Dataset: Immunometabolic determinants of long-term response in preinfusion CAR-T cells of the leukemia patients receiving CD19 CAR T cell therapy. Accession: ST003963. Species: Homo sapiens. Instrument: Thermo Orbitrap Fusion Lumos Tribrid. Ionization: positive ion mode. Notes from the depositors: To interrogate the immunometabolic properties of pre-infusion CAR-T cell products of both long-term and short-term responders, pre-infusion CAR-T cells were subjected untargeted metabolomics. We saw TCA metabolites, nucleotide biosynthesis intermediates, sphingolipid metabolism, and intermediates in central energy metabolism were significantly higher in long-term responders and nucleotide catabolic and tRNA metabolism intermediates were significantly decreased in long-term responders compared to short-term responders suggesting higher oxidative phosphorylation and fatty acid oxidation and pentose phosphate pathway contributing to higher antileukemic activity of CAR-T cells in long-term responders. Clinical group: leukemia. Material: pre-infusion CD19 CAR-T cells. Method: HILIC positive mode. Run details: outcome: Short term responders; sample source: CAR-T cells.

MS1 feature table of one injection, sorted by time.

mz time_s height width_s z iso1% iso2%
291.022 473 1.4e5 7 - - -
83.060 474 6.0e5 11 1 7 -
126.136 474 5.8e5 4 - - -
97.076 474 4.1e5 9 - - -
104.071 474 3.9e5 22 - - -
129.066 475 2.9e5 8 - - -
174.087 475 2.2e5 7 - - -
335.119 475 1.0e5 7 - - -
347.094 475 4.1e5 6 - - -
450.083 475 4.1e5 10 1 18 -
369.076 475 1.9e5 5 - - -
447.109 476 4.0e5 9 - - -
120.066 476 3.1e5 10 - - -
386.124 476 1.4e5 18 - - -
792.198 476 1.1e5 7 1 28 -
360.150 476 9.8e5 7 1 13 -
423.064 476 6.2e5 10 - - -
351.069 476 4.9e5 12 1 13 -
363.090 476 3.9e5 6 - - -
247.058 476 3.3e5 6 - - -
381.079 476 3.3e5 7 - - -
100.076 476 3.1e5 150 - - -
97.028 476 2.9e5 16 - - -
387.087 476 2.7e5 9 1 16 -
349.132 476 2.4e5 7 - - -
269.040 476 2.4e5 6 - - -
241.071 476 2.1e5 27 - - -
325.113 476 1.7e5 7 - - -
503.908 476 1.6e5 5 - - -
729.202 476 1.4e5 7 - - -
362.097 476 1.3e5 7 - - -
91.275 476 1.2e5 7 - - -
343.124 476 1.1e5 7 - - -
91.277 476 8.8e4 7 - - -
452.062 476 8.7e4 3 - - -
459.064 476 8.6e4 7 - - -
90.055 477 6.5e5 7 - - -
425.061 477 2.1e5 10 - - -
127.039 477 1.5e5 7 - - -
259.081 477 1.0e5 24 - - -
359.125 477 4.7e5 23 - - -
333.079 477 1.7e5 12 - - -
217.130 477 1.4e5 9 - - -
178.286 477 1.3e5 8 - - -
101.060 477 1.2e5 8 - - -
581.885 477 1.2e5 4 - - -
501.199 477 1.0e5 9 - - -
406.132 477 9.3e4 8 - - -
765.179 478 2.0e5 8 - - -
80.131 479 3.3e5 9 - - -
75.100 479 9.8e4 82 - - -
430.162 479 2.5e5 12 - - -
677.210 479 2.4e5 8 1 31 -
707.220 479 2.2e5 7 1 27 -
85.028 479 1.3e5 9 - - -
365.071 479 1.1e5 7 - - -
485.064 480 4.0e5 11 - - -
331.143 480 3.5e5 26 - - -
98.071 480 2.9e5 2 - - -
441.092 480 2.7e5 8 - - -
295.103 480 2.3e5 27 1 13 -
424.068 480 9.8e4 10 - - -
313.113 480 9.5e4 27 - - -
425.114 480 8.8e4 8 - - -
211.552 480 8.3e4 7 - - -
148.043 480 2.0e5 4 - - -
131.118 481 9.6e5 21 - - -
146.118 481 7.4e5 7 - - -
288.087 481 1.1e5 39 - - -
139.123 481 9.8e4 83 - - -
122.081 482 5.1e5 45 - - -
127.087 482 3.1e5 75 - - -
266.173 482 1.3e5 72 - - -
120.003 482 1.1e5 5 - - -
97.076 483 4.2e5 6 - - -
203.114 483 1.3e5 6 - - -
312.129 483 3.3e5 9 - - -
125.107 483 2.9e5 3 - - -
334.111 484 3.8e5 8 - - -
349.122 484 8.4e4 6 - - -
83.060 485 6.0e5 3 - - -
302.940 486 1.4e5 29 - - -
186.995 486 1.2e5 21 - - -
352.019 486 1.1e5 3 - - -
80.948 486 1.1e5 29 - - -
277.083 486 1.1e5 9 - - -
156.113 486 1.0e5 74 - - -
335.114 486 9.9e4 3 - - -
420.073 486 2.2e5 15 - - -
107.967 486 1.5e5 31 - - -
255.101 487 1.6e5 10 - - -
455.054 487 3.1e5 16 - - -
395.051 487 1.3e5 15 - - -
417.098 488 1.5e5 15 - - -
257.090 488 1.0e5 8 - - -
393.054 488 3.7e5 15 - - -
97.076 489 4.1e5 4 - - -
131.118 489 8.9e5 5 - - -
252.144 490 1.7e5 7 - - -
647.200 490 1.1e5 17 - - -
83.060 491 6.3e5 6 - - -
197.103 491 3.2e5 8 - - -
125.107 491 3.1e5 22 - - -
338.051 491 1.9e5 7 - - -
104.107 491 1.5e5 7 - - -
124.052 492 3.9e5 41 1 7 -
221.019 492 2.2e5 6 - - -
365.070 492 1.4e5 7 - - -
411.081 492 8.6e4 15 - - -
400.051 492 2.1e5 6 - - -
592.198 492 1.1e5 6 - - -
84.044 493 2.4e5 6 - - -
216.063 493 8.3e4 8 - - -
122.096 494 7.5e5 81 - - -
97.076 495 4.3e5 5 - - -
191.040 495 2.7e5 6 - - -
87.092 496 4.0e5 5 - - -
503.908 496 1.3e5 2 - - -
581.886 496 8.8e4 3 - - -
178.283 497 1.3e5 4 - - -
131.118 498 9.7e5 14 - - -
83.060 498 6.0e5 4 - - -
106.050 498 1.8e5 6 - - -
150.014 498 1.5e5 4 - - -
161.092 498 1.3e5 16 - - -
255.101 498 1.2e5 8 - - -
162.907 498 8.4e4 30 - - -
288.203 501 1.7e5 5 - - -
332.095 501 1.4e5 9 - - -
137.071 501 8.3e4 69 - - -
83.060 502 5.8e5 6 - - -
405.209 502 1.2e5 6 - - -
185.078 502 1.1e5 7 - - -
97.076 502 4.1e5 8 - - -
195.003 502 1.9e5 7 - - -
111.055 503 2.2e5 81 - - -
385.129 503 1.8e5 5 - - -
217.067 503 1.1e5 6 - - -
120.081 503 1.1e5 82 - - -
177.025 503 1.9e5 7 - - -
379.986 503 1.3e5 7 - - -
260.027 504 8.4e5 7 1 7 -
133.061 504 6.4e5 7 1 5 -
198.053 505 2.2e5 6 - - -
158.154 505 1.2e5 111 - - -
159.076 505 1.2e5 8 - - -
180.979 505 1.1e5 45 - - -
379.085 505 8.6e4 14 - - -
365.105 506 6.2e5 7 1 13 -
176.103 506 1.7e5 5 - - -
126.136 507 5.0e5 4 - - -
97.076 507 3.8e5 5 - - -
90.091 507 2.7e5 85 - - -
83.060 507 5.5e5 5 - - -
124.052 508 4.0e5 15 - - -
111.055 508 2.2e5 11 - - -
164.930 509 3.7e5 32 - - -
236.998 509 1.1e5 34 - - -
87.092 509 4.7e5 21 - - -
214.969 510 4.0e5 6 - - -
334.928 510 1.2e5 5 - - -
181.029 512 5.7e5 46 - - -
229.202 512 1.7e5 5 - - -
115.087 512 7.7e5 36 - - -
588.110 512 3.2e5 7 - - -
610.092 512 1.2e5 7 1 20 -
474.173 512 1.0e5 4 - - -
695.133 513 2.0e5 4 1 19 -
427.044 513 1.3e5 4 - - -
207.098 513 9.8e4 4 - - -
97.076 513 3.6e5 4 - - -
364.065 513 3.6e5 13 - - -
717.115 513 1.8e5 4 - - -
426.048 513 9.9e4 6 - - -
212.078 514 3.0e5 7 - - -
355.068 514 1.9e5 6 - - -
403.990 514 9.1e4 6 - - -
349.118 514 6.8e5 6 1 18 -
333.087 514 5.9e5 6 1 15 -
122.081 514 4.9e5 26 - - -
511.993 514 2.2e5 7 - - -
490.011 514 2.0e5 7 - - -
266.088 514 1.8e5 8 - - -
348.050 514 1.5e5 4 - - -
204.087 514 1.3e5 8 - - -
106.086 514 1.2e5 91 - - -
228.020 515 4.5e5 54 - - -
230.114 515 8.6e4 4 - - -
129.102 516 3.3e5 109 - - -
126.136 516 5.0e5 8 - - -
248.124 516 3.7e5 7 - - -
170.165 516 3.1e5 5 - - -
80.131 516 2.9e5 8 - - -
158.012 516 2.9e5 43 - - -
380.149 516 2.2e5 6 1 24 -
231.098 516 8.5e4 4 - - -
252.020 517 7.4e5 59 - - -
247.094 517 5.2e5 11 1 11 -
183.094 517 1.6e5 19 - - -
126.136 518 4.9e5 16 1 7 -
